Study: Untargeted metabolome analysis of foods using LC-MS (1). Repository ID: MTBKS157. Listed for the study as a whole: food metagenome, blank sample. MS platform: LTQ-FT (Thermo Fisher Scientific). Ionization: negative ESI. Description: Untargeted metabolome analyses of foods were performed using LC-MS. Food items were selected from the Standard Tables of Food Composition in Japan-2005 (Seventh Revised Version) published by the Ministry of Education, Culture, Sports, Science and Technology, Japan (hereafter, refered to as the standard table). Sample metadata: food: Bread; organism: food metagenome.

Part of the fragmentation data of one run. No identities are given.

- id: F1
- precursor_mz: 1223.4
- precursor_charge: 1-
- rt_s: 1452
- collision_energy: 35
"Mass","norm. int. %"
"1133.2","100"
"1134.3","41"
"1135.4","19"
"1187.5","7"
"1191.4","2"
"1214.5","2"

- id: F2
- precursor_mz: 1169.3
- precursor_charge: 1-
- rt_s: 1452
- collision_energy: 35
"Mass","norm. int. %"
"1133.3","100"

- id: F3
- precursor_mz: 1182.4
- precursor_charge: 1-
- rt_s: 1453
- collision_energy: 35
"Mass","norm. int. %"
"683.4","6"
"694.2","5"
"1062.6","9"
"1108.5","10"
"1133.3","55"
"1135.0","100"
"1135.7","7"

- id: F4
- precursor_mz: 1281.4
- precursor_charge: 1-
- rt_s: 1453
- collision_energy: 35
"Mass","norm. int. %"
"1133.3","39"
"1134.3","100"

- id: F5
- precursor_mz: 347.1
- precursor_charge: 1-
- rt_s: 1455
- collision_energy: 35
"Mass","norm. int. %"
"301.1","100"

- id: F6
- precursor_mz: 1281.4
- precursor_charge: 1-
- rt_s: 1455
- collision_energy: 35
"Mass","norm. int. %"
"1133.2","100"
"1134.3","83"

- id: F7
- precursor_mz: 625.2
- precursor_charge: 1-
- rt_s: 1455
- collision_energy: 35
"Mass","norm. int. %"
"245.1","3"
"281.1","5"
"305.2","3"
"323.1","6"
"407.2","39"
"409.4","3"
"425.2","14"
"444.9","4"
"467.2","3"
"485.3","100"

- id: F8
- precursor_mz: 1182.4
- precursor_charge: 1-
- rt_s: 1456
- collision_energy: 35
"Mass","norm. int. %"
"465.2","33"
"809.1","16"
"857.6","35"
"918.5","31"
"1084.4","98"
"1112.4","22"
"1133.3","100"
"1135.2","35"

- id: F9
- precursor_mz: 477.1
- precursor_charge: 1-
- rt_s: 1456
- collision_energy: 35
"Mass","norm. int. %"
"251.1","4"
"305.1","33"
"413.1","7"
"431.0","100"

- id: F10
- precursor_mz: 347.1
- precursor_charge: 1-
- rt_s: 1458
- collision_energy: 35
"Mass","norm. int. %"
"301.2","100"

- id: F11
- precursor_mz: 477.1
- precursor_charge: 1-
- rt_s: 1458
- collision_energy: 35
"Mass","norm. int. %"
"251.0","4"
"305.2","33"
"413.2","4"
"431.0","100"

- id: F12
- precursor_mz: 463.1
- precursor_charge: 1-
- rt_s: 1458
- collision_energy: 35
"Mass","norm. int. %"
"417.1","100"
"427.1","3"

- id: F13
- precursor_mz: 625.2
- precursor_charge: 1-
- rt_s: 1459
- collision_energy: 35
"Mass","norm. int. %"
"305.0","7"
"382.9","6"
"397.2","5"
"407.3","28"
"409.3","5"
"425.2","5"
"467.2","5"
"469.2","3"
"485.2","100"
"499.2","4"

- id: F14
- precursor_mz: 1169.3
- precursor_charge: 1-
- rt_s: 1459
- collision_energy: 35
"Mass","norm. int. %"
"1133.2","100"
"1134.3","52"

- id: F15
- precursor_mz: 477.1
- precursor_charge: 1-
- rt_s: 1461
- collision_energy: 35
"Mass","norm. int. %"
"251.2","7"
"305.2","44"
"413.1","6"
"431.0","100"

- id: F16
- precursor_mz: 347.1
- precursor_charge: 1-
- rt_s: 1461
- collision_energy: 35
"Mass","norm. int. %"
"301.0","100"

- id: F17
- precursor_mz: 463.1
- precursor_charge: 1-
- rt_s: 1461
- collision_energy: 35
"Mass","norm. int. %"
"417.2","100"
"427.1","2"

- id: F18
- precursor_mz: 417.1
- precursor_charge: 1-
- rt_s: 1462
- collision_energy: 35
"Mass","norm. int. %"
"125.0","18"
"127.0","2"
"145.1","11"
"162.9","45"
"203.1","2"
"247.1","10"
"286.9","2"
"307.1","100"
"373.3","5"
"399.3","3"

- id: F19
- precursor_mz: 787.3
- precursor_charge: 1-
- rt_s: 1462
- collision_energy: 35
"Mass","norm. int. %"
"518.3","3"
"573.0","3"
"661.0","4"
"668.8","4"
"686.9","4"
"729.3","4"
"741.3","100"
"742.5","4"

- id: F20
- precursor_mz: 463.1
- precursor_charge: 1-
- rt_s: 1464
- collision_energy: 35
"Mass","norm. int. %"
"417.1","100"

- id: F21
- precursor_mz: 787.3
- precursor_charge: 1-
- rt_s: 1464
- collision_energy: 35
"Mass","norm. int. %"
"310.8","4"
"447.8","4"
"461.2","4"
"515.3","6"
"624.7","11"
"629.3","3"
"647.5","3"
"741.1","100"
"743.5","3"
"768.4","6"

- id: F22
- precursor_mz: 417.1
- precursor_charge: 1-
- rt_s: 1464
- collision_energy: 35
"Mass","norm. int. %"
"125.0","17"
"145.0","6"
"162.9","50"
"247.2","4"
"275.1","3"
"302.3","2"
"307.1","100"
"371.2","3"

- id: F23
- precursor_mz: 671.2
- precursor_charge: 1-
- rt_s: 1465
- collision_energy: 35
"Mass","norm. int. %"
"242.3","9"
"372.1","9"
"543.0","12"
"553.3","13"
"563.6","17"
"575.0","42"
"625.1","100"
"635.3","32"
"641.5","9"
"643.9","11"

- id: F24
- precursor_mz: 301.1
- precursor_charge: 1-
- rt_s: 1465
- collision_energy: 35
"Mass","norm. int. %"
"100.9","12"
"112.8","11"
"121.1","7"
"123.8","16"
"139.0","71"
"161.1","100"
"180.9","8"
"208.9","5"
"223.1","11"
"271.0","4"

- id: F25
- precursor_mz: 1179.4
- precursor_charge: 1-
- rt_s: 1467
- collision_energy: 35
"Mass","norm. int. %"
"467.0","69"
"810.0","31"
"1049.0","46"
"1092.8","100"
"1133.1","46"
"1133.8","38"
"1151.3","32"

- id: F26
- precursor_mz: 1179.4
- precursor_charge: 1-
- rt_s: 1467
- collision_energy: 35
"Mass","norm. int. %"
"838.3","9"
"1003.2","4"
"1133.3","100"
"1134.2","5"

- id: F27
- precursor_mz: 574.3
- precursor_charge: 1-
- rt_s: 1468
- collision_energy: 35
"Mass","norm. int. %"
"257.1","3"
"287.2","2"
"368.3","6"
"496.4","6"
"513.2","3"
"514.3","8"
"526.3","17"
"531.3","3"
"544.3","100"
"556.3","27"

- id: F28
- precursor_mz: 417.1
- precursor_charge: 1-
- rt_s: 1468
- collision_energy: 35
"Mass","norm. int. %"
"124.9","16"
"145.0","18"
"163.0","39"
"234.6","4"
"277.1","6"
"307.1","100"
"327.2","5"
"371.2","3"
"379.1","4"
"385.7","4"

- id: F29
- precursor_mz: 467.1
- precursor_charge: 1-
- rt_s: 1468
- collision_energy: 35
"Mass","norm. int. %"
"179.0","23"
"251.1","81"
"277.2","20"
"304.6","10"
"305.2","100"
"341.1","18"
"413.4","39"
"421.1","25"
"431.1","84"
"448.7","27"

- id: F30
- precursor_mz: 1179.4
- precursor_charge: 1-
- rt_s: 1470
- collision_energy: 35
"Mass","norm. int. %"
"1088.9","100"
"1116.4","88"

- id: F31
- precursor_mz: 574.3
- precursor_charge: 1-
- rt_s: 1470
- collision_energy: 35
"Mass","norm. int. %"
"368.2","4"
"496.4","7"
"513.3","2"
"514.3","11"
"526.4","14"
"538.4","3"
"544.4","100"
"556.3","26"

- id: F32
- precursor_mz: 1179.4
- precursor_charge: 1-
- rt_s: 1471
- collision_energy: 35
"Mass","norm. int. %"
"1123.6","100"
"1134.4","19"
"1150.2","23"
"1162.5","11"

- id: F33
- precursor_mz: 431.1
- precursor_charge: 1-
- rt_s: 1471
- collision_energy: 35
"Mass","norm. int. %"
"161.2","15"
"179.1","11"
"207.1","16"
"251.0","82"
"293.1","17"
"305.2","94"
"340.8","15"
"371.1","11"
"387.4","17"
"413.3","100"

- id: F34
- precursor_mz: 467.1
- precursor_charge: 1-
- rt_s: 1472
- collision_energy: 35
"Mass","norm. int. %"
"199.3","8"
"205.2","7"
"239.1","8"
"251.0","13"
"305.1","100"
"341.1","14"
"367.1","9"
"421.3","17"
"431.2","93"
"449.2","15"

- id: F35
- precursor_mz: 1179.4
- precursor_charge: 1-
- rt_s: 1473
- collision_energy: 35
"Mass","norm. int. %"
"813.7","91"
"1133.5","100"
"1160.2","16"

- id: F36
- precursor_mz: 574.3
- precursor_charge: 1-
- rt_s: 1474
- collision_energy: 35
"Mass","norm. int. %"
"368.2","5"
"496.3","5"
"513.2","10"
"514.4","10"
"526.4","16"
"531.3","3"
"532.4","2"
"538.3","2"
"544.3","100"
"556.3","24"

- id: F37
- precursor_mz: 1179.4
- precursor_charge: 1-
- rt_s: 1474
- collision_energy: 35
"Mass","norm. int. %"
"766.0","61"
"767.2","33"
"1063.1","31"
"1133.8","100"

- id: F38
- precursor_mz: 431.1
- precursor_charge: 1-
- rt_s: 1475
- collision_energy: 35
"Mass","norm. int. %"
"160.9","21"
"179.1","30"
"233.1","35"
"251.1","56"
"305.2","100"
"319.1","11"
"331.1","14"
"386.7","14"
"394.9","24"
"413.1","65"

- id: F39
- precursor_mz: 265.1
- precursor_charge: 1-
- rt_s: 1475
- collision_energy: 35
"Mass","norm. int. %"
"165.0","100"

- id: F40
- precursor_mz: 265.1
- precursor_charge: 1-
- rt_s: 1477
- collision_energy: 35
"Mass","norm. int. %"
"165.0","100"

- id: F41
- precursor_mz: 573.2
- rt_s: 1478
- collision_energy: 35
"Mass","norm. int. %"
"513.3","100"
"531.2","33"
"544.4","3"

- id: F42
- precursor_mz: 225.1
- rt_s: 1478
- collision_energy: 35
"Mass","norm. int. %"
"178.9","100"
"205.1","6"
"207.0","6"

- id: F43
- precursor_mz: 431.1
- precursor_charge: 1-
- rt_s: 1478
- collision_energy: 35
"Mass","norm. int. %"
"207.1","16"
"233.1","22"
"251.1","49"
"305.2","100"
"311.0","20"
"341.1","17"
"385.1","17"
"387.1","23"
"395.1","26"
"413.1","74"

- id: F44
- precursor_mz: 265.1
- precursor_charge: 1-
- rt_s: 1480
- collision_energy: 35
"Mass","norm. int. %"
"165.0","100"

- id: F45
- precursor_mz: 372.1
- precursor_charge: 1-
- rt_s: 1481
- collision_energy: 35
"Mass","norm. int. %"
"230.9","2"
"249.1","100"

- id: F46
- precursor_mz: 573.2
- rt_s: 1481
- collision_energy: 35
"Mass","norm. int. %"
"304.9","2"
"513.2","100"
"526.6","4"
"531.3","25"
"544.4","4"

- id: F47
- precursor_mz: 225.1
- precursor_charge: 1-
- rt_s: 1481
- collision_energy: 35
"Mass","norm. int. %"
"178.9","100"
"181.2","5"
"207.0","10"

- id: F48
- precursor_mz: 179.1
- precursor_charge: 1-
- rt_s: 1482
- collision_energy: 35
"Mass","norm. int. %"
"76.8","100"
"86.9","5"
"88.9","28"
"112.9","6"
"118.9","16"
"131.0","7"
"134.9","7"
"143.1","19"
"151.0","5"
"160.9","24"

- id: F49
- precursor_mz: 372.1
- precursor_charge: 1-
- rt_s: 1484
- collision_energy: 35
"Mass","norm. int. %"
"231.1","3"
"249.1","100"

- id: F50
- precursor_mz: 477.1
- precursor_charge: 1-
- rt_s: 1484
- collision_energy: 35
"Mass","norm. int. %"
"251.1","7"
"305.2","56"
"376.2","2"
"377.1","3"
"413.2","4"
"420.9","3"
"430.5","28"
"431.1","100"
"440.5","2"
"458.9","5"

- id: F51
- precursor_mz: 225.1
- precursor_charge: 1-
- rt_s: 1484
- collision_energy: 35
"Mass","norm. int. %"
"179.0","100"
"181.1","3"
"205.1","3"
"207.0","6"

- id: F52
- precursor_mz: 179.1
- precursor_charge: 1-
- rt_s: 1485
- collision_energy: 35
"Mass","norm. int. %"
"76.9","100"
"88.9","29"
"106.7","8"
"113.0","10"
"118.9","13"
"134.9","16"
"143.0","26"
"149.0","10"
"151.0","7"
"160.9","27"

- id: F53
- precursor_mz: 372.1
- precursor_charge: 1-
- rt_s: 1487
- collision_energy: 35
"Mass","norm. int. %"
"249.1","100"

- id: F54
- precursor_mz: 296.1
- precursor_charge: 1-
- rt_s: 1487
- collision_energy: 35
"Mass","norm. int. %"
"133.0","3"
"150.0","15"
"164.0","100"

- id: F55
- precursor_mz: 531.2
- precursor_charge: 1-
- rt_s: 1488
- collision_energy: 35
"Mass","norm. int. %"
"265.1","100"
"351.4","10"
"402.7","6"
"414.1","9"
"441.1","7"
"484.9","20"
"487.1","6"
"495.3","17"
"512.6","21"
"513.5","13"

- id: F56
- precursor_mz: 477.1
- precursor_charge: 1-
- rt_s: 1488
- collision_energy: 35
"Mass","norm. int. %"
"251.0","10"
"305.1","58"
"377.2","5"
"413.3","6"
"431.0","100"
"432.2","5"
"433.1","3"
"439.0","6"
"446.5","4"
"459.1","5"

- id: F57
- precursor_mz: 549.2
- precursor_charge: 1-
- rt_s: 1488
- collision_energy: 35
"Mass","norm. int. %"
"328.2","14"
"340.8","19"
"369.2","9"
"443.2","7"
"449.1","20"
"473.2","6"
"494.3","6"
"502.2","7"
"503.2","100"
"512.1","20"

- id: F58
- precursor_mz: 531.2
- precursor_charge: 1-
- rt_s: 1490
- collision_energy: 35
"Mass","norm. int. %"
"265.2","100"
"341.3","27"
"351.1","25"
"369.3","26"
"413.3","18"
"431.4","48"
"484.9","38"
"486.1","27"
"495.2","15"
"511.0","57"

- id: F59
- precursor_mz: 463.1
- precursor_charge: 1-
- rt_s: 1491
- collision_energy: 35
"Mass","norm. int. %"
"178.9","3"
"245.2","2"
"263.2","3"
"289.3","2"
"319.0","6"
"323.2","100"
"417.1","11"

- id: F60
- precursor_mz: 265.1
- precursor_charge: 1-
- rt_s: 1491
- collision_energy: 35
"Mass","norm. int. %"
"133.8","2"
"150.0","5"
"165.0","68"
"166.1","100"
"222.0","3"

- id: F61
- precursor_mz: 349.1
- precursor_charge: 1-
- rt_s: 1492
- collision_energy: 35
"Mass","norm. int. %"
"125.0","100"
"183.1","6"
"205.1","8"
"215.0","5"
"223.0","28"
"249.1","25"
"259.1","7"
"265.1","19"
"303.1","17"
"331.1","12"

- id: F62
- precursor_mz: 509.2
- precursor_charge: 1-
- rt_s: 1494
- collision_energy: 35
"Mass","norm. int. %"
"297.3","3"
"335.5","2"
"365.2","3"
"463.2","100"
"473.1","3"

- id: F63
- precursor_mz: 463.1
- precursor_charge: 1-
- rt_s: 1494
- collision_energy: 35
"Mass","norm. int. %"
"161.0","4"
"245.2","3"
"263.1","2"
"289.2","3"
"323.1","100"
"339.9","2"
"417.0","4"
"419.3","2"

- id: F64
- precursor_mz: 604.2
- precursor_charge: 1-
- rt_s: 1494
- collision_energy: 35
"Mass","norm. int. %"
"374.2","4"
"455.2","5"
"470.2","3"
"471.5","3"
"472.4","4"
"488.3","40"
"489.4","100"
"560.2","5"
"586.2","5"
"587.3","13"

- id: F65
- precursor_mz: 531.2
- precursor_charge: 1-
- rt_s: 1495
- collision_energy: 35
"Mass","norm. int. %"
"265.1","79"
"307.0","53"
"384.3","34"
"401.2","26"
"431.0","29"
"441.1","32"
"485.0","100"
"493.2","39"
"512.8","28"
"514.5","45"

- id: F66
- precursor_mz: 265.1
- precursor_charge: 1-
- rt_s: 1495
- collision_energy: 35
"Mass","norm. int. %"
"99.9","2"
"108.2","2"
"149.9","4"
"165.1","61"
"166.1","100"
"176.1","3"
"221.9","4"
"223.2","4"
"230.8","4"
"236.0","2"

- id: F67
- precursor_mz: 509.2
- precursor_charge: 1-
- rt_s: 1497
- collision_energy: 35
"Mass","norm. int. %"
"281.4","5"
"463.1","100"
"491.2","2"

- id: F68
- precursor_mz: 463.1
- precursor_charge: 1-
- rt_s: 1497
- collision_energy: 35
"Mass","norm. int. %"
"178.8","3"
"245.1","5"
"323.1","100"
"417.3","5"

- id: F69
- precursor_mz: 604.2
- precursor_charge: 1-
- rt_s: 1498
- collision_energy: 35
"Mass","norm. int. %"
"226.1","3"
"374.3","4"
"471.3","7"
"488.3","39"
"489.2","100"
"558.2","4"
"569.2","4"
"570.0","6"
"586.2","12"
"587.2","3"

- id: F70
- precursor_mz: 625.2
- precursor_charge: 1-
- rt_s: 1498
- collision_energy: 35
"Mass","norm. int. %"
"322.9","7"
"365.0","6"
"407.2","38"
"425.2","18"
"431.9","11"
"477.9","5"
"485.2","100"
"566.0","7"
"578.9","14"
"606.7","8"

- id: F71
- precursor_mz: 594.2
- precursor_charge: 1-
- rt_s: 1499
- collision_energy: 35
"Mass","norm. int. %"
"296.2","12"
"297.1","7"
"306.1","10"
"378.1","2"
"406.2","4"
"432.1","4"
"468.1","100"
"474.1","3"
"558.3","2"
"575.2","2"

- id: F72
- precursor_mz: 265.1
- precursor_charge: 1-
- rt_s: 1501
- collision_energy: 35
"Mass","norm. int. %"
"165.1","100"

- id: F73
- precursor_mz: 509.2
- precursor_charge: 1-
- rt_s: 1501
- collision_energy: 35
"Mass","norm. int. %"
"463.1","100"

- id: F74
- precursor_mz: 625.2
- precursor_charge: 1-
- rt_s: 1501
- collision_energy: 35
"Mass","norm. int. %"
"280.9","6"
"323.1","16"
"383.2","5"
"407.0","17"
"425.2","28"
"463.2","15"
"485.3","100"
"537.2","5"
"578.9","3"
"589.1","5"

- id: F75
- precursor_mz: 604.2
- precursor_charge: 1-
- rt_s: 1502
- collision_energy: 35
"Mass","norm. int. %"
"455.1","7"
"470.2","4"
"471.3","6"
"472.2","4"
"488.2","28"
"489.4","100"
"560.3","8"
"569.2","9"
"570.2","5"
"587.1","18"

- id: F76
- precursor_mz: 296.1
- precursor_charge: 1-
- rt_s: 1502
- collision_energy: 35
"Mass","norm. int. %"
"133.0","10"
"133.9","5"
"150.0","100"
"151.0","31"
"191.0","4"
"206.0","11"
"207.0","7"
"264.1","4"
"265.1","4"
"279.1","7"

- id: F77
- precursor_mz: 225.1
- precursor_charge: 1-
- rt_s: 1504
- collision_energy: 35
"Mass","norm. int. %"
"179.0","100"
"181.0","3"
"207.1","5"

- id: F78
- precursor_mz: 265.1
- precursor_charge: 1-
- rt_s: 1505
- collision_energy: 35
"Mass","norm. int. %"
"165.1","100"
"221.0","2"

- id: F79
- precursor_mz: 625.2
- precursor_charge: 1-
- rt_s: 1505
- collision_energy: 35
"Mass","norm. int. %"
"221.0","8"
"407.1","31"
"425.2","22"
"485.2","100"
"490.0","7"
"499.2","5"
"521.8","8"
"562.3","5"
"579.2","23"
"595.0","13"

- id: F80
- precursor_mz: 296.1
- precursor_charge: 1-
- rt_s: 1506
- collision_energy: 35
"Mass","norm. int. %"
"133.0","10"
"133.9","4"
"150.0","100"
"151.0","37"
"205.0","4"
"206.0","11"
"207.1","4"
"264.0","7"
"278.2","4"
"279.1","4"

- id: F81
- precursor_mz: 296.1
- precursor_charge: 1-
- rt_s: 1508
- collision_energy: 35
"Mass","norm. int. %"
"132.9","10"
"150.0","100"
"151.1","25"
"191.0","8"
"205.1","4"
"206.1","12"
"207.1","9"
"264.3","6"
"265.2","4"
"279.1","3"

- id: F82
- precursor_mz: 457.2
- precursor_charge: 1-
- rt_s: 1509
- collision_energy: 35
"Mass","norm. int. %"
"179.1","3"
"313.1","3"
"369.2","19"
"394.0","4"
"411.1","100"
"421.3","9"
"439.1","4"

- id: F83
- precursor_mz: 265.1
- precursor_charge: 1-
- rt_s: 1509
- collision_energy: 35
"Mass","norm. int. %"
"165.0","100"
"219.1","3"
"221.0","3"
"247.2","4"

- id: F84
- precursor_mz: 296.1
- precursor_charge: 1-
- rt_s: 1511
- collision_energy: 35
"Mass","norm. int. %"
"133.0","10"
"150.0","100"
"191.1","4"
"206.1","14"
"216.1","2"
"264.1","5"
"278.2","5"

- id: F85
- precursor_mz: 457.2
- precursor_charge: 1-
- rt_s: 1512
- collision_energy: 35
"Mass","norm. int. %"
"294.1","2"
"295.2","2"
"353.8","2"
"364.9","5"
"369.3","10"
"411.1","100"
"412.3","4"
"421.2","2"
"439.2","9"

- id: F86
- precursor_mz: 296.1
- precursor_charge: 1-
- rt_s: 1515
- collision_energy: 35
"Mass","norm. int. %"
"133.0","7"
"149.9","100"
"191.1","4"
"205.4","3"
"206.0","17"
"216.0","2"
"264.2","7"
"278.1","4"

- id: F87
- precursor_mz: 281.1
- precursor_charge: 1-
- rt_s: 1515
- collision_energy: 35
"Mass","norm. int. %"
"134.9","100"
"191.1","5"
"201.1","4"
"231.1","3"
"235.0","4"
"249.1","6"
"263.1","6"

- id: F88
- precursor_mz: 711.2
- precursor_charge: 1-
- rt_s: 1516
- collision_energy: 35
"Mass","norm. int. %"
"435.2","6"
"460.2","4"
"513.9","8"
"522.6","4"
"564.2","10"
"578.3","5"
"665.2","100"
"667.5","4"
"675.4","6"
"693.6","14"

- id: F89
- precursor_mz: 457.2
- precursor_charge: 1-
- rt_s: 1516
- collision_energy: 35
"Mass","norm. int. %"
"161.0","3"
"203.0","2"
"281.1","2"
"307.0","3"
"335.2","7"
"369.3","18"
"385.3","3"
"389.3","2"
"411.1","100"
"439.4","5"

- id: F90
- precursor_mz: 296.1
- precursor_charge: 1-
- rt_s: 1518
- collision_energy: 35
"Mass","norm. int. %"
"133.0","15"
"149.9","100"
"164.1","4"
"191.0","5"
"204.9","3"
"206.1","16"
"216.0","3"
"260.0","3"
"264.2","5"
"278.2","11"

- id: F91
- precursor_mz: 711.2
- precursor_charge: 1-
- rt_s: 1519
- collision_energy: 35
"Mass","norm. int. %"
"405.9","25"
"492.0","47"
"565.1","21"
"574.8","21"
"630.6","43"
"651.8","17"
"657.0","11"
"665.2","100"
"675.3","29"
"694.0","30"

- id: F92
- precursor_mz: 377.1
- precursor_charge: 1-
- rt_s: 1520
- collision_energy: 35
"Mass","norm. int. %"
"160.9","64"
"178.8","48"
"197.1","16"
"280.9","100"
"287.2","47"
"303.2","16"
"333.2","16"
"340.9","36"
"349.2","16"
"358.5","17"

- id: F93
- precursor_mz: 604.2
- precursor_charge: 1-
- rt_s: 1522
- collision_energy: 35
"Mass","norm. int. %"
"372.2","3"
"374.2","6"
"470.4","3"
"471.4","3"
"488.5","62"
"489.3","100"
"560.4","5"
"570.3","6"
"586.3","11"
"587.4","7"

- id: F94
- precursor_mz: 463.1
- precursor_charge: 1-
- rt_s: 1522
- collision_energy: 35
"Mass","norm. int. %"
"323.1","8"
"363.1","2"
"373.1","4"
"417.2","100"
"427.2","2"

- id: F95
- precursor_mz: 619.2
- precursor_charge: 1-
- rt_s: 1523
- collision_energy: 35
"Mass","norm. int. %"
"398.4","12"
"447.3","18"
"477.1","10"
"504.2","11"
"520.3","23"
"535.0","10"
"573.3","100"
"583.1","13"
"600.2","9"
"610.3","30"

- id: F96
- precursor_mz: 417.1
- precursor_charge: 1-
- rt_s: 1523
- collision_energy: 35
"Mass","norm. int. %"
"161.1","92"
"163.0","20"
"193.0","18"
"205.1","13"
"271.1","100"
"281.4","23"
"357.0","15"
"371.0","21"
"373.1","22"
"380.8","25"

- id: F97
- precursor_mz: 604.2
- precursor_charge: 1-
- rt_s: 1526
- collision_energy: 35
"Mass","norm. int. %"
"373.9","4"
"470.4","4"
"471.5","5"
"472.3","5"
"488.4","39"
"489.2","100"
"490.2","5"
"560.1","8"
"586.2","8"
"587.2","12"

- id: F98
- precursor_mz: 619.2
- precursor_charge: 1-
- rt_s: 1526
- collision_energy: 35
"Mass","norm. int. %"
"308.4","13"
"448.5","6"
"456.3","5"
"473.0","7"
"500.9","10"
"504.2","15"
"528.5","15"
"573.2","100"
"575.2","4"
"588.3","6"

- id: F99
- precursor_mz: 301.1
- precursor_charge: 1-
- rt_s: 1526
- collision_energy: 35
"Mass","norm. int. %"
"101.0","18"
"113.0","20"
"124.0","26"
"139.0","65"
"141.2","8"
"158.9","20"
"161.0","100"
"223.1","19"
"259.6","8"
"282.8","27"

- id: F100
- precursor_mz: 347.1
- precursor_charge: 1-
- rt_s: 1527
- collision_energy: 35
"Mass","norm. int. %"
"251.1","3"
"301.1","100"
"302.9","3"
"328.2","2"
"329.6","2"
